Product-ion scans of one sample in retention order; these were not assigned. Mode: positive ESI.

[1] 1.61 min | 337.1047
337.108 <999>
337.037 <135>
337.229 <125>
336.975 <38>

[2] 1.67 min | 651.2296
337.104 <999>
338.111 <236>
337.037 <147>
333.663 <57>
372.954 <56>
338.039 <48>
339.103 <43>
301.958 <42>
334.172 <40>
346.834 <34>
149.066 <33>

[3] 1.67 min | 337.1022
333.717 <999>

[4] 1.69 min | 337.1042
337.102 <999>
314.116 <136>

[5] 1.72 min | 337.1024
337.104 <999>
331.173 <60>

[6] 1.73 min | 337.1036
99.081 <999>
284.986 <468>
301.144 <430>
334.138 <240>

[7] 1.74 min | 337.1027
337.101 <999>
335.269 <64>
152.058 <57>

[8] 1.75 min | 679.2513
365.130 <999>
337.106 <493>
337.036 <189>
366.117 <150>
274.064 <109>
163.069 <106>
146.031 <83>
338.076 <81>
449.047 <72>
365.012 <70>
636.047 <67>
367.073 <64>
410.038 <62>
319.971 <59>
339.081 <59>
390.164 <58>
345.159 <45>
633.182 <45>
368.120 <44>
338.001 <34>

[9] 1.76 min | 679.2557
365.137 <999>
337.092 <513>
366.144 <404>
338.102 <202>
366.117 <175>
365.049 <116>
163.078 <107>
243.112 <93>
337.028 <78>
505.150 <59>
334.147 <56>
371.211 <54>
164.083 <42>
339.113 <42>
638.329 <39>
243.066 <37>
337.747 <34>

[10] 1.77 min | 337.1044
337.103 <999>
310.092 <81>
309.088 <60>

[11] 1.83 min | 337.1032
337.102 <999>
305.121 <85>
335.317 <57>

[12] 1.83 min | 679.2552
365.132 <999>
337.106 <776>
366.143 <139>
338.102 <130>
437.027 <85>
163.067 <66>
367.151 <58>
219.012 <55>
338.034 <55>
546.187 <54>
468.045 <48>
340.043 <43>
337.044 <41>
357.081 <35>
367.118 <35>
337.999 <34>

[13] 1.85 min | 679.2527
365.133 <999>
337.107 <406>
366.144 <205>
338.100 <109>
365.083 <100>
351.118 <69>
396.207 <68>
350.991 <46>
338.050 <44>
337.015 <39>

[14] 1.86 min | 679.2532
365.133 <999>
337.100 <380>
366.134 <213>
365.071 <130>
367.150 <79>
497.080 <74>
338.110 <51>
409.055 <51>
106.970 <50>
337.021 <42>
366.039 <40>
368.131 <35>
467.080 <35>
541.084 <35>
295.086 <34>
362.185 <33>
337.998 <32>
358.354 <32>
336.926 <31>

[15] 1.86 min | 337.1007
337.093 <999>
336.955 <61>

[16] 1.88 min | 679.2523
365.131 <999>
337.103 <613>
366.138 <284>
346.162 <109>
338.109 <107>
425.149 <93>
591.156 <93>
339.116 <81>
338.012 <74>
337.022 <72>
338.076 <65>
338.938 <59>
367.165 <57>
335.100 <46>
344.926 <43>
366.094 <43>
368.728 <41>
635.112 <41>
549.145 <40>
338.203 <36>
338.903 <36>

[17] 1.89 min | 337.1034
337.102 <999>
337.061 <217>
337.019 <145>
337.261 <47>

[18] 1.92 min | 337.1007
331.223 <999>

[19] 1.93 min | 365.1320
365.130 <999>
282.020 <144>
347.270 <123>
341.122 <110>

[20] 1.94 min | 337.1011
337.101 <999>
337.033 <109>
336.961 <81>

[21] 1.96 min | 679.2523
365.138 <999>
337.103 <455>
366.141 <226>
338.112 <87>
305.038 <82>
365.064 <82>
252.980 <58>
365.966 <57>
293.082 <56>
281.064 <54>
336.094 <53>
207.069 <50>
485.093 <44>
367.142 <39>
338.011 <37>
337.972 <36>
467.052 <32>
471.128 <30>
506.114 <30>

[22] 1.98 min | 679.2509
365.136 <999>
337.104 <459>
366.100 <129>
338.102 <118>
316.144 <71>
366.138 <66>
355.197 <61>
364.989 <56>
339.110 <55>
366.051 <55>
291.096 <53>
275.050 <47>
425.222 <40>
193.139 <39>
257.000 <38>
335.082 <37>
364.912 <35>
338.034 <32>

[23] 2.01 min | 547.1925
337.106 <999>
338.115 <208>
199.104 <129>
371.085 <129>
291.090 <122>
338.077 <81>
432.975 <78>
337.032 <46>
339.071 <37>
345.179 <32>

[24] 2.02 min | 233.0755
233.076 <999>
179.081 <141>
105.033 <100>

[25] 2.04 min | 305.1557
288.147 <999>
145.087 <802>
231.087 <762>
137.011 <302>

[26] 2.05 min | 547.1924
337.102 <999>
337.052 <353>
233.069 <195>
307.147 <114>
233.035 <111>
285.127 <109>
187.073 <94>
337.211 <94>
325.189 <92>
338.115 <89>
362.069 <86>
260.141 <82>
251.991 <79>
233.115 <76>
403.143 <71>
474.080 <71>
547.191 <69>
213.056 <67>
403.023 <64>
387.081 <60>
365.109 <54>
337.969 <40>
235.171 <37>
339.932 <34>
401.139 <34>
336.766 <32>

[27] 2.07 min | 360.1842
163.075 <999>
181.053 <228>
105.041 <134>
164.076 <125>
165.068 <120>
163.040 <110>
113.091 <75>

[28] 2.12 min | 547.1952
337.105 <999>
338.113 <420>
338.087 <295>
233.061 <287>
190.971 <152>
242.086 <149>
368.140 <144>
201.127 <138>
187.070 <127>
359.143 <119>
335.027 <113>
319.125 <110>
337.032 <105>
349.085 <102>
365.130 <99>
342.091 <91>
513.155 <88>
285.165 <86>
352.989 <69>

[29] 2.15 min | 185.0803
185.077 <999>
153.058 <203>
170.057 <90>
149.136 <81>
125.040 <62>
158.071 <33>

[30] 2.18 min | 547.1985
337.103 <999>
365.120 <202>
259.033 <133>
338.110 <101>
379.125 <99>
338.027 <92>
338.076 <85>
330.087 <76>
187.077 <75>
199.015 <71>
339.115 <62>
233.081 <57>
237.072 <55>
337.019 <53>

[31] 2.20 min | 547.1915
337.103 <999>
338.108 <353>
233.075 <106>
165.070 <95>
205.129 <87>
233.053 <87>
337.010 <79>
163.079 <78>
367.141 <78>
220.033 <76>
229.962 <76>
545.181 <70>
331.121 <68>
351.137 <67>
337.040 <64>
339.028 <62>
261.110 <57>
234.033 <56>
389.086 <52>
234.092 <48>
421.154 <48>
317.079 <46>
339.095 <41>
386.152 <37>

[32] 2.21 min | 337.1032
337.105 <999>
336.105 <94>
336.978 <64>
336.287 <43>
337.168 <27>
337.409 <27>

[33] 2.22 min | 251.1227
127.059 <999>
191.062 <897>
207.127 <245>

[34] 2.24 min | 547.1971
337.101 <999>
343.164 <247>
233.077 <177>
365.135 <138>
279.027 <107>
163.075 <91>
337.042 <80>
545.039 <73>
188.098 <72>
359.190 <70>
344.162 <68>
343.122 <63>
338.081 <62>
338.111 <62>
175.015 <55>
365.078 <55>
269.086 <54>
76.079 <44>
339.109 <42>
234.072 <33>
365.897 <31>

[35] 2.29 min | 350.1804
350.179 <999>
207.068 <102>
283.087 <102>
333.125 <96>
315.136 <93>
163.107 <91>
177.059 <85>
230.093 <81>
295.048 <58>

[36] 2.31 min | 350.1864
85.883 <999>
283.091 <820>
300.037 <686>
189.071 <492>
317.097 <492>
251.101 <403>

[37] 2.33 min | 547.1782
337.105 <999>
338.106 <245>
337.048 <199>
339.089 <137>
309.127 <129>
188.095 <109>
281.131 <97>
321.100 <97>
338.052 <92>
225.155 <81>
283.069 <71>
365.116 <69>
544.275 <67>
233.070 <64>
408.080 <52>
198.218 <49>
308.089 <47>
331.661 <37>

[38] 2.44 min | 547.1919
337.109 <999>
337.072 <235>
233.074 <176>
338.085 <112>
365.144 <83>
437.130 <71>
225.150 <59>
164.056 <52>
337.019 <47>
365.084 <47>
231.107 <44>
283.154 <40>
446.151 <38>
308.117 <33>

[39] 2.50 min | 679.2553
365.132 <999>
337.101 <367>
366.126 <243>
365.083 <144>
338.113 <68>
243.105 <65>
182.052 <48>
165.048 <45>
369.164 <45>
163.122 <44>
320.063 <44>
377.066 <39>
411.166 <39>
266.927 <38>
335.175 <38>
301.056 <34>
338.066 <34>
336.935 <31>
344.134 <31>
183.133 <30>

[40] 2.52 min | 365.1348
365.130 <999>
319.123 <228>
207.058 <151>
167.025 <146>
243.091 <125>
119.084 <114>
197.064 <108>
241.224 <103>
193.049 <101>
288.045 <101>
334.078 <95>
211.134 <93>
363.017 <86>
329.073 <75>
311.130 <69>
209.071 <67>
347.306 <62>

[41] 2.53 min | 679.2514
365.134 <999>
337.102 <574>
366.135 <154>
338.103 <111>
365.072 <71>
338.065 <67>
339.135 <52>
237.078 <51>
467.028 <50>
163.078 <47>
337.160 <47>
361.177 <44>
366.074 <40>
435.075 <40>
367.166 <39>
422.095 <36>
345.141 <35>
336.990 <32>
181.088 <32>
365.990 <32>
394.188 <32>
404.978 <32>
260.121 <30>

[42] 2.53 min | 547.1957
337.100 <999>
233.062 <196>
338.105 <180>
337.043 <153>
235.047 <123>
338.046 <104>
234.080 <93>
307.090 <89>
339.103 <86>
340.107 <85>
163.072 <82>
307.148 <79>
339.157 <73>
499.133 <72>
309.136 <67>
199.073 <64>
265.113 <64>
319.265 <61>
225.057 <58>
262.188 <54>
271.078 <54>
225.032 <47>
532.230 <44>
300.016 <34>

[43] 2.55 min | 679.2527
365.135 <999>
337.103 <429>
365.075 <212>
366.135 <172>
231.103 <49>
353.165 <49>
371.009 <42>
583.248 <42>
338.123 <42>
367.173 <41>
307.064 <40>
181.098 <38>
338.091 <36>
287.036 <35>
347.128 <35>
361.145 <32>
452.171 <31>

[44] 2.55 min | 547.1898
337.098 <999>
338.107 <472>
337.059 <129>
303.130 <120>
338.068 <112>
299.119 <106>
353.009 <106>
215.134 <104>
239.073 <102>
343.121 <100>
233.071 <98>
265.093 <94>
339.001 <92>
213.113 <90>
234.076 <90>
281.107 <86>
110.068 <84>
356.106 <82>
319.108 <78>
371.079 <78>
275.034 <76>
444.163 <76>
191.035 <71>
336.995 <71>
312.107 <67>
356.129 <67>
347.155 <65>
493.249 <65>

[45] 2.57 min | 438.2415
162.973 <999>
168.023 <916>
403.155 <749>
187.087 <645>
267.125 <603>
419.190 <603>
435.996 <437>
182.215 <292>

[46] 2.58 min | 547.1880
337.099 <999>
338.104 <211>
233.074 <147>
303.055 <135>
305.028 <85>
360.998 <75>
272.108 <74>
299.147 <70>
161.121 <67>
241.040 <64>
263.114 <62>
315.050 <62>
216.142 <61>
323.264 <60>
224.042 <58>
363.141 <53>
261.095 <48>
365.145 <46>
308.103 <43>
363.117 <43>
279.052 <41>
506.247 <41>
309.122 <36>

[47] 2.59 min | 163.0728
163.074 <999>
105.029 <130>
93.070 <128>

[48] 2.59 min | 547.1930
337.104 <999>
338.109 <174>
337.043 <110>
307.117 <106>
526.998 <91>
233.067 <88>
349.055 <85>
234.072 <81>
127.080 <68>
545.268 <65>
263.069 <63>
207.098 <57>
299.139 <56>
281.127 <52>
346.154 <47>
261.102 <45>
317.135 <45>
365.050 <45>
530.216 <44>
335.059 <40>
431.271 <40>
339.109 <37>
271.125 <32>

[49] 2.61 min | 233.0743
233.078 <999>
219.068 <130>
201.991 <128>
183.028 <124>
175.101 <100>
97.068 <80>

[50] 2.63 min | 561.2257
387.136 <999>
249.059 <243>
231.052 <186>
388.132 <164>
213.027 <59>
213.043 <57>
195.037 <57>
250.058 <49>
405.130 <43>
103.043 <41>
167.068 <40>
193.082 <37>
385.152 <37>
405.153 <35>
387.015 <35>
388.251 <34>
387.322 <33>
273.050 <31>
299.105 <31>
390.108 <31>
250.091 <30>

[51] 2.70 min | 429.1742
251.124 <999>
233.117 <695>
221.120 <380>
133.050 <368>
252.126 <348>
234.130 <288>
219.104 <272>
201.084 <224>
173.080 <215>
179.049 <197>
165.082 <174>
173.052 <158>
415.239 <158>
253.133 <149>
205.126 <137>
175.077 <135>
249.110 <135>
200.073 <133>
219.081 <133>
252.061 <123>
205.085 <121>
194.082 <119>
219.025 <119>
253.102 <117>
269.101 <117>
269.135 <112>
107.036 <110>
203.076 <107>

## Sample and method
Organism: Homo sapiens
Acquired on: maXis
Clinical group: deceased
Treatment: decomposition of donor body outdoors
Extract: 80% methanol
Material: skin swab
Method: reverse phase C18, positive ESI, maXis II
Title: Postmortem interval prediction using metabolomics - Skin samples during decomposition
